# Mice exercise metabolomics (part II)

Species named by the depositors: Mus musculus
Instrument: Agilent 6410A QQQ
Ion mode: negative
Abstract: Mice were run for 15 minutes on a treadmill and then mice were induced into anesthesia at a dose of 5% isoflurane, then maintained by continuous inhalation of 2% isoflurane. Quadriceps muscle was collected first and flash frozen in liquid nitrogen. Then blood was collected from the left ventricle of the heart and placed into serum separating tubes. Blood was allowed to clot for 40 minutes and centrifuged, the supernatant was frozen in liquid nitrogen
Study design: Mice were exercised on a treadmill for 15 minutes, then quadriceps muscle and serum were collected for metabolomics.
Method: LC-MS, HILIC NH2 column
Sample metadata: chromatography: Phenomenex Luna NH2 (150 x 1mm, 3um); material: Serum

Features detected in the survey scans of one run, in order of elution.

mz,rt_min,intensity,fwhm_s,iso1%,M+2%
780.949,15.79,1.6e3,32,-,-
868.012,15.79,1.3e3,22,-,-
312.019,15.79,1.3e3,22,-,-
486.047,15.81,3.9e3,26,53,-
684.027,15.81,2.8e3,32,-,-
1055.002,15.81,2.7e3,25,-,-
894.979,15.81,2.3e3,29,86,-
846.536,15.81,2.2e3,28,-,-
993.063,15.81,2.2e3,28,44,-
652.058,15.81,2.0e3,28,-,-
525.002,15.81,1.8e3,29,-,-
1076.972,15.81,1.6e3,30,-,-
887.987,15.81,1.5e3,21,-,-
1003.056,15.81,1.3e3,12,-,-
267.036,15.83,4.2e3,17,-,-
1013.045,15.83,4.1e3,29,-,-
337.025,15.83,3.4e3,38,-,-
141.019,15.83,3.1e3,39,-,-
1052.000,15.83,2.3e3,28,91,-
1041.513,15.83,1.8e3,27,-,-
197.001,15.83,1.8e3,18,-,-
212.021,15.83,1.6e3,8,-,-
166.012,15.83,1.5e3,6,-,-
629.091,15.83,1.4e3,17,-,-
169.979,15.84,5.4e3,30,-,-
865.513,15.84,2.9e3,27,38,-
273.070,15.84,2.8e3,39,-,-
227.987,15.84,2.1e3,29,-,-
569.114,15.84,2.1e3,10,-,-
243.029,15.84,1.9e3,30,-,-
1023.030,15.84,1.8e3,9,-,-
1045.998,15.84,1.8e3,6,-,-
857.525,15.84,1.7e3,21,89,-
354.006,15.84,1.4e3,20,-,-
545.982,15.84,1.4e3,12,-,-
1093.962,15.84,1.3e3,13,-,-
358.997,15.84,1.3e3,10,-,-
484.943,15.86,4.7e3,31,22,-
156.024,15.86,3.9e3,25,-,-
705.001,15.86,3.8e3,33,42,36
255.231,15.86,3.5e3,38,-,-
195.103,15.86,3.4e3,11,-,-
1030.021,15.86,3.4e3,29,-,-
996.037,15.86,3.3e3,9,-,-
627.093,15.86,3.1e3,17,-,-
876.001,15.86,2.6e3,29,-,-
729.970,15.86,2.2e3,29,61,-
269.010,15.86,2.0e3,15,-,-
1000.057,15.86,1.9e3,26,-,-
1090.950,15.86,1.7e3,30,-,-
527.004,15.86,1.6e3,28,-,-
707.490,15.86,1.6e3,33,-,-
283.260,15.86,1.6e3,8,-,-
895.479,15.86,1.5e3,28,-,-
679.523,15.86,1.5e3,12,-,-
195.993,15.86,1.4e3,28,-,-
688.032,15.86,1.3e3,13,-,-
911.453,15.86,1.3e3,11,-,-
159.116,15.88,4.0e3,39,-,-
835.046,15.88,3.4e3,26,67,-
183.995,15.88,3.0e3,32,-,-
975.092,15.88,2.8e3,26,37,-
203.103,15.88,2.7e3,10,-,-
651.559,15.88,2.5e3,23,-,-
677.525,15.88,2.3e3,14,-,-
696.499,15.88,2.2e3,32,-,-
843.534,15.88,2.2e3,28,-,-
1019.533,15.88,2.1e3,27,-,-
1030.524,15.88,2.1e3,28,51,-
1059.988,15.88,1.9e3,28,-,-
215.066,15.88,1.8e3,13,-,-
1056.000,15.88,1.6e3,23,-,-
516.516,15.88,1.5e3,26,-,-
1044.000,15.88,1.4e3,30,-,-
1196.028,15.88,1.4e3,24,-,-
688.513,15.88,1.3e3,22,-,-
885.485,15.88,1.3e3,8,-,-
247.092,15.89,5.4e3,38,-,-
846.035,15.89,2.9e3,27,-,-
857.023,15.89,2.5e3,24,61,-
255.003,15.89,2.5e3,28,-,-
866.012,15.89,2.3e3,35,-,-
662.549,15.89,2.1e3,21,-,-
913.957,15.89,1.8e3,13,-,-
903.468,15.89,1.8e3,31,-,-
487.048,15.89,1.7e3,15,-,-
1040.008,15.89,1.7e3,34,-,-
872.499,15.89,1.7e3,31,-,-
535.494,15.89,1.5e3,29,77,-
1008.542,15.89,1.5e3,26,-,-
240.039,15.91,3.1e3,30,-,-
157.105,15.91,2.4e3,21,-,-
1038.510,15.91,2.3e3,27,95,-
501.523,15.91,1.9e3,31,-,-
233.075,15.91,1.4e3,10,-,-
651.059,15.93,4.5e3,24,-,-
1050.998,15.93,4.1e3,30,-,-
843.032,15.93,3.2e3,28,-,-
719.481,15.93,2.4e3,29,-,-
334.022,15.93,2.1e3,30,-,-
1089.954,15.93,1.8e3,31,-,-
283.263,15.93,1.7e3,39,-,-
1068.477,15.93,1.6e3,29,-,-
877.003,15.93,1.6e3,23,-,-
668.048,15.93,1.3e3,22,-,-
1001.059,15.93,1.3e3,22,-,-
551.469,15.93,1.3e3,13,-,-
689.514,15.94,3.6e3,29,-,-
666.533,15.94,3.3e3,29,-,-
854.524,15.94,3.0e3,28,-,-
332.029,15.94,2.8e3,30,-,-
722.976,15.94,2.7e3,32,-,-
228.995,15.94,2.3e3,30,-,-
213.022,15.94,2.0e3,30,-,-
701.999,15.94,1.9e3,30,-,-
992.069,15.94,1.9e3,28,-,-
664.043,15.94,1.7e3,30,-,-
704.489,15.94,1.7e3,31,-,-
825.055,15.94,1.6e3,14,-,-
1069.977,15.94,1.6e3,32,-,-
1195.531,15.94,1.4e3,27,-,-
164.515,15.96,6.5e3,29,-,-
524.003,15.96,6.4e3,29,44,-
1031.018,15.96,2.9e3,29,-,-
708.491,15.96,2.7e3,29,-,-
255.083,15.96,2.4e3,21,-,-
1014.045,15.96,1.8e3,29,-,-
506.026,15.96,1.6e3,23,-,-
903.965,15.96,1.6e3,33,-,-
1184.041,15.96,1.4e3,24,-,-
1004.045,15.98,5.9e3,43,-,-
883.989,15.98,3.5e3,29,59,-
1008.041,15.98,2.0e3,28,-,-
1011.545,15.98,1.8e3,27,-,-
215.068,15.98,1.6e3,13,-,-
831.542,15.98,1.5e3,11,-,-
271.023,15.98,1.3e3,23,-,-
663.042,15.99,6.4e3,29,-,-
1041.997,15.99,6.2e3,30,-,-
285.037,15.99,6.0e3,28,16,-
824.055,15.99,3.2e3,27,-,-
168.972,15.99,2.8e3,28,-,-
203.105,15.99,2.3e3,18,-,-
355.000,15.99,2.3e3,33,-,-
1049.500,15.99,2.3e3,28,-,-
187.077,15.99,2.0e3,17,-,-
257.020,15.99,1.8e3,24,-,-
686.016,15.99,1.7e3,30,-,-
125.989,15.99,1.4e3,12,-,-
750.936,15.99,1.3e3,19,-,-
854.023,16.01,4.4e3,28,45,-
715.976,16.01,3.5e3,30,-,-
1067.976,16.01,2.9e3,29,81,-
165.015,16.01,2.1e3,24,-,-
861.512,16.01,1.9e3,29,168,-
211.007,16.01,1.9e3,19,-,-
814.895,16.01,1.6e3,30,-,-
816.065,16.01,1.6e3,24,-,-
256.012,16.03,3.7e3,28,-,-
402.955,16.03,3.0e3,31,-,-
991.069,16.03,2.8e3,29,-,-
553.970,16.03,2.1e3,30,-,-
891.477,16.03,1.7e3,31,-,-
873.000,16.04,4.1e3,29,73,-
514.013,16.04,2.5e3,29,-,-
532.491,16.04,2.4e3,28,-,-
369.982,16.04,2.2e3,32,-,-
824.556,16.04,2.2e3,27,-,-
881.488,16.04,2.0e3,29,78,-
921.943,16.04,1.8e3,30,73,-
1000.556,16.04,1.6e3,22,-,-
1097.944,16.04,1.3e3,26,-,-
891.977,16.06,3.5e3,29,64,-
1038.010,16.06,3.0e3,28,-,-
884.490,16.06,2.6e3,29,-,-
677.522,16.06,2.1e3,31,-,-
913.955,16.06,1.5e3,15,-,-
119.037,16.06,1.5e3,38,-,-
735.454,16.06,1.5e3,17,-,-
707.990,16.08,5.2e3,29,-,-
700.997,16.08,5.2e3,30,-,-
267.033,16.08,3.7e3,13,-,-
738.952,16.08,3.0e3,32,-,-
156.992,16.08,2.1e3,18,-,-
228.992,16.08,1.7e3,8,-,-
140.005,16.08,1.5e3,24,-,-
716.978,16.08,1.5e3,25,-,-
888.478,16.08,1.5e3,28,-,-
320.976,16.08,1.3e3,21,-,-
1053.992,16.08,1.3e3,29,-,-
59.018,16.09,2.9e3,39,-,-
448.978,16.09,2.9e3,32,-,-
697.500,16.09,2.8e3,29,-,-
1104.926,16.09,2.2e3,30,-,-
966.970,16.09,1.7e3,58,-,-
1083.953,16.09,1.5e3,29,-,-
267.952,16.09,1.4e3,31,-,-
1110.932,16.09,1.4e3,35,-,-
169.977,16.11,5.2e3,15,-,-
1079.954,16.11,4.1e3,43,-,-
